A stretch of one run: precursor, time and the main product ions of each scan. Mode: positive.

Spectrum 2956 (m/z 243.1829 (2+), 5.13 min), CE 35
Very strong (60-100%) | 102.092
Strong (25-60%) | 81.070, 123.117, 149.980, 243.184, 302.198
Medium (5-25%) | 90.140, 324.304, 406.974, 423.986

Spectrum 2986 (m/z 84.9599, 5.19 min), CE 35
Very strong (60-100%) | 50.594, 57.164, 59.425, 61.867, 77.349

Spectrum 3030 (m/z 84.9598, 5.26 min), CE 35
Very strong (60-100%) | 51.258, 56.965, 57.411, 63.886, 69.667, 76.769, 80.102, 80.153

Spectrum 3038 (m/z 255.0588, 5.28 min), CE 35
Very strong (60-100%) | 55.054, 57.070, 69.070, 83.086, 97.102, 255.060
Strong (25-60%) | 81.070, 93.070, 140.033, 225.044

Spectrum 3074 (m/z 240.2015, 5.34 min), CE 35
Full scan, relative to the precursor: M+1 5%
Very strong (60-100%) | 240.202
Strong (25-60%) | 73.963, 127.866

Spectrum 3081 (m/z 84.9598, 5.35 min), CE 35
Very strong (60-100%) | 56.817, 61.115, 67.054, 73.215, 77.187

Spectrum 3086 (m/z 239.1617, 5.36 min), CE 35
Very strong (60-100%) | 239.163
Strong (25-60%) | 73.047, 89.060
Medium (5-25%) | 73.954, 81.070, 178.934

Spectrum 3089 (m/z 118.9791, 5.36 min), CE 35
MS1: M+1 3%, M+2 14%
Very strong (60-100%) | 72.045, 86.993, 91.055, 105.004
Strong (25-60%) | 55.056, 56.943, 63.008, 72.034, 72.081

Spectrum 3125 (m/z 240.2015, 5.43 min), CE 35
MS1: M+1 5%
Very strong (60-100%) | 173.549, 240.203
Strong (25-60%) | 50.701, 56.973, 66.436, 70.352, 91.866, 115.570, 118.522, 179.592

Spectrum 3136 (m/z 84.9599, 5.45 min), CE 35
Very strong (60-100%) | 53.971, 56.965, 61.970, 63.927

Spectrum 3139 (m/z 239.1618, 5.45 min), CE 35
Very strong (60-100%) | 239.163
Strong (25-60%) | 73.047, 89.060
Medium (5-25%) | 62.941, 89.995, 142.003

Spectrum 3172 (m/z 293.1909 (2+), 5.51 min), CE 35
Very strong (60-100%) | 102.092, 149.024, 193.139, 202.108
Strong (25-60%) | 81.070, 123.117, 145.050, 193.641, 293.193
Medium (5-25%) | 59.049

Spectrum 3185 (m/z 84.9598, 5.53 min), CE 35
Very strong (60-100%) | 62.016, 80.353

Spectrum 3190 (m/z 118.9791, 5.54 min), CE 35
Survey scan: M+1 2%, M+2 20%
Very strong (60-100%) | 63.008, 91.055
Strong (25-60%) | 52.059, 72.045, 86.993, 105.004

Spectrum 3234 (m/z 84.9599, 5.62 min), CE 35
Very strong (60-100%) | 50.432, 56.965, 64.384, 81.986

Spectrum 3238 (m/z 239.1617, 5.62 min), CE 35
Very strong (60-100%) | 239.163
Strong (25-60%) | 89.060
Medium (5-25%) | 73.047, 84.960, 96.906, 112.896, 172.128

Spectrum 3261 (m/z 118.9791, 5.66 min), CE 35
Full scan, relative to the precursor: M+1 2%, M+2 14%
Very strong (60-100%) | 91.055
Strong (25-60%) | 63.008, 68.019, 69.070, 72.045, 86.993

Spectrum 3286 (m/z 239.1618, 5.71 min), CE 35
Very strong (60-100%) | 239.164
Strong (25-60%) | 81.070
Medium (5-25%) | 57.070, 73.047, 141.934, 152.815, 181.034

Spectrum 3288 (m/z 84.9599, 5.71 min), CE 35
Very strong (60-100%) | 61.908, 75.840, 80.926

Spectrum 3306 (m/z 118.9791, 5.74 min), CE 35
Very strong (60-100%) | 91.055
Strong (25-60%) | 63.008, 72.045, 72.081, 86.993, 103.941

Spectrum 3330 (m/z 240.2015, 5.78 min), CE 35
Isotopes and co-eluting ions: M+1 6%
Very strong (60-100%) | 56.072, 149.966, 149.976, 240.202

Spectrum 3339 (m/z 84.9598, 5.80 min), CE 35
Very strong (60-100%) | 56.965
Strong (25-60%) | 67.055, 71.040

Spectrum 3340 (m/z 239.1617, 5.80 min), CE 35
Very strong (60-100%) | 239.162
Strong (25-60%) | 73.047, 95.086
Medium (5-25%) | 97.025, 114.140, 120.068, 133.087, 175.037

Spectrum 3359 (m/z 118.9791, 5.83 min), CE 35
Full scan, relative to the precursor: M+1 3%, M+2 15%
Very strong (60-100%) | 91.055, 105.004
Strong (25-60%) | 59.054, 63.008, 72.045, 72.081

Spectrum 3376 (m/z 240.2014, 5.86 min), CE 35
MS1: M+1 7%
Very strong (60-100%) | 240.203
Strong (25-60%) | 57.062, 60.957, 137.868

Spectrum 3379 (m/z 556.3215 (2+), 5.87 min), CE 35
Very strong (60-100%) | 556.324
Strong (25-60%) | 86.097
Medium (5-25%) | 70.066, 116.071, 129.103, 142.123, 173.535, 197.129, 226.156, 540.317

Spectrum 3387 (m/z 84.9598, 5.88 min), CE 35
Very strong (60-100%) | 50.499, 52.095, 52.559, 56.965, 57.352, 58.524, 73.895, 76.626, 82.660

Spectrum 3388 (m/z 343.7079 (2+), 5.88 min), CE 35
Very strong (60-100%) | 86.097
Medium (5-25%) | 70.066, 84.081, 130.087, 199.181, 202.109, 216.124, 345.215, 460.242, 573.329

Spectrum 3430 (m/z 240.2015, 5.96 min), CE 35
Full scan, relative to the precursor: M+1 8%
Very strong (60-100%) | 81.608, 240.203
Strong (25-60%) | 72.311, 74.937, 114.189, 116.265, 132.276

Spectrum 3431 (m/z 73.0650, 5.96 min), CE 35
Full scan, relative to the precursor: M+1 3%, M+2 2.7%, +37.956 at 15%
Very strong (60-100%) | 55.055, 73.065

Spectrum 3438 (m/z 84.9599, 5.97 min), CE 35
Very strong (60-100%) | 66.866, 73.992, 78.290

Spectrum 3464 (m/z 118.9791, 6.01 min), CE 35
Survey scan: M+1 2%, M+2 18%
Very strong (60-100%) | 72.045, 91.055, 105.004
Strong (25-60%) | 55.046, 63.008, 68.982, 72.081, 86.993

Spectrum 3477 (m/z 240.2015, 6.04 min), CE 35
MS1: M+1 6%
Very strong (60-100%) | 95.131, 165.900, 240.203
Strong (25-60%) | 172.880

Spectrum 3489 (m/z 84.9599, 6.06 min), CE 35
Very strong (60-100%) | 54.579, 55.653, 56.965, 58.575, 72.271

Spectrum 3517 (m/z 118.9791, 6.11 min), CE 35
Very strong (60-100%) | 63.008, 72.045, 91.055
Strong (25-60%) | 55.024, 74.991, 86.993, 90.038, 105.004, 116.016

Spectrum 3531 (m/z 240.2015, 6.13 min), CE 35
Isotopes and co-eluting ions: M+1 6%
Very strong (60-100%) | 122.024, 217.084, 240.203
Strong (25-60%) | 95.973

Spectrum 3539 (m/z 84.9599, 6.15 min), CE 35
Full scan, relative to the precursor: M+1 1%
Very strong (60-100%) | 58.085, 59.171, 60.498, 62.598

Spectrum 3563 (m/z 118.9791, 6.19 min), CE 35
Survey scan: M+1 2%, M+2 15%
Very strong (60-100%) | 63.008, 72.081, 86.993, 91.055
Strong (25-60%) | 63.041, 63.043, 63.086, 72.045, 89.120

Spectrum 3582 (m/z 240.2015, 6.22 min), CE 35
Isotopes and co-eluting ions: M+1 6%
Very strong (60-100%) | 108.937, 162.837, 224.022, 240.203

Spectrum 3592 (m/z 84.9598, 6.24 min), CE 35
Very strong (60-100%) | 56.387, 60.490, 68.093, 68.860, 74.083

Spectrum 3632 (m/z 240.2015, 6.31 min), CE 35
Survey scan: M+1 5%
Very strong (60-100%) | 240.203
Strong (25-60%) | 52.171, 74.472, 88.218, 136.715

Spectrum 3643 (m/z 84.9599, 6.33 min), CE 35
Very strong (60-100%) | 50.975, 53.024, 55.678, 56.965, 57.440, 60.444, 62.299, 63.524, 66.225, 80.624

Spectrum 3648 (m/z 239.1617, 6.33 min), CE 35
Very strong (60-100%) | 239.163
Medium (5-25%) | 50.989, 168.033, 215.838

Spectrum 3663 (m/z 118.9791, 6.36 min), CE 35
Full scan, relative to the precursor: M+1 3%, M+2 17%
Very strong (60-100%) | 72.081, 91.055
Strong (25-60%) | 63.008, 68.983, 72.045, 73.911, 74.021, 86.993

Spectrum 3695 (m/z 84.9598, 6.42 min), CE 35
Very strong (60-100%) | 51.737, 52.284, 62.782, 65.212, 69.808, 76.703, 77.620, 78.061, 80.883

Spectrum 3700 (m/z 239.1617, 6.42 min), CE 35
Very strong (60-100%) | 239.163
Strong (25-60%) | 89.060
Medium (5-25%) | 95.086, 182.926, 193.118, 235.004

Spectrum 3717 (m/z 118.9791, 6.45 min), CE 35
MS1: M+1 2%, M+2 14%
Very strong (60-100%) | 63.008, 72.045, 72.081, 91.055, 105.004
Strong (25-60%) | 95.887

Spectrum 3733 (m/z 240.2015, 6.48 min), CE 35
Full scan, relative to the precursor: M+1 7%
Very strong (60-100%) | 240.203
Strong (25-60%) | 100.087, 110.852, 116.987, 224.886

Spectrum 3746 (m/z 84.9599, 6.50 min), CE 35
Very strong (60-100%) | 51.614, 56.941, 56.965, 76.842

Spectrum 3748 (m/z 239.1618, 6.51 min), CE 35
Very strong (60-100%) | 239.163
Medium (5-25%) | 56.987, 61.054, 61.985, 84.115

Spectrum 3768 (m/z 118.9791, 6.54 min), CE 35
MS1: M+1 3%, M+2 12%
Very strong (60-100%) | 72.045, 86.993, 91.055
Strong (25-60%) | 55.055, 63.008, 67.031, 72.081, 73.008, 87.081, 105.003

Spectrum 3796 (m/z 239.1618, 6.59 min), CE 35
Very strong (60-100%) | 239.163
Medium (5-25%) | 76.897, 89.060, 178.060

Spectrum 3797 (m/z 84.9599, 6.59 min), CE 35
Very strong (60-100%) | 56.986, 63.681, 71.901

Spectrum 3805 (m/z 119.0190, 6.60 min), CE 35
Very strong (60-100%) | 91.055
Strong (25-60%) | 53.918, 64.079, 72.045, 105.004, 114.121

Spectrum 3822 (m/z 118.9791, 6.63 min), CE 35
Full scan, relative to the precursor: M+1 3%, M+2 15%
Very strong (60-100%) | 72.045, 72.081, 91.055
Strong (25-60%) | 61.054, 63.008, 73.039, 86.993, 87.081

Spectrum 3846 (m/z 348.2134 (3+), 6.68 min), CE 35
Very strong (60-100%) | 86.097
Strong (25-60%) | 70.066, 351.220
Medium (5-25%) | 129.103, 351.722, 375.237, 408.735, 465.276, 465.778, 503.333

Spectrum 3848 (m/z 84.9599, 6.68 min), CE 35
Very strong (60-100%) | 51.868, 64.844, 69.541, 73.766

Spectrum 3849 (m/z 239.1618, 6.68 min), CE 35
Very strong (60-100%) | 239.163
Strong (25-60%) | 73.047
Medium (5-25%) | 63.980, 81.070, 150.868

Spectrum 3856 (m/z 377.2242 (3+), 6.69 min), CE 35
Very strong (60-100%) | 86.097, 394.736
Strong (25-60%) | 70.066
Medium (5-25%) | 129.103, 199.181, 395.239, 452.250, 462.268, 508.793, 509.293

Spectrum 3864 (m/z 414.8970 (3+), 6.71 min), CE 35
Very strong (60-100%) | 70.066, 86.097, 104.053, 116.071, 217.138, 499.782, 500.283, 556.324
Strong (25-60%) | 172.116, 231.099

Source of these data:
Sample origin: Vibrio cholerae
MS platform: Thermo Fusion Orbitrap
Sample: genotype: wild type; strain: N16961 background; material: bacterial cells; method: rp pos; sample source: Bacterial origin
Study: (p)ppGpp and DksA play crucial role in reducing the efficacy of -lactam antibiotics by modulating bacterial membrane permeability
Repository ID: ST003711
